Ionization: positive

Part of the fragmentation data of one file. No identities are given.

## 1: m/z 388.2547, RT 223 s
above 70% of base peak: m/z 388.253

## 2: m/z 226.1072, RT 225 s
above 70% of base peak: m/z 120.080

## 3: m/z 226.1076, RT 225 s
above 70% of base peak: m/z 54.009
10-30%: m/z 68.012	226.108

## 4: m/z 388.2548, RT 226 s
above 70% of base peak: m/z 388.254

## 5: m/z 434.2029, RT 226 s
above 70% of base peak: m/z 434.203

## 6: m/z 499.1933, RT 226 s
above 70% of base peak: m/z 499.193

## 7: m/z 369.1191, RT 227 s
above 70% of base peak: m/z 369.119

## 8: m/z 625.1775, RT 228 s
above 70% of base peak: m/z 625.179

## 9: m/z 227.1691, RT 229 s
above 70% of base peak: m/z 54.009
30-70%: m/z 209.154
10-30%: m/z 68.012	177.055	191.143	227.166
below 10%: m/z 210.157

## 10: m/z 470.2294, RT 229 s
above 70% of base peak: m/z 470.232

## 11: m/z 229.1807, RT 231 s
above 70% of base peak: m/z 229.181

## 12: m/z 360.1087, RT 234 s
above 70% of base peak: m/z 360.110
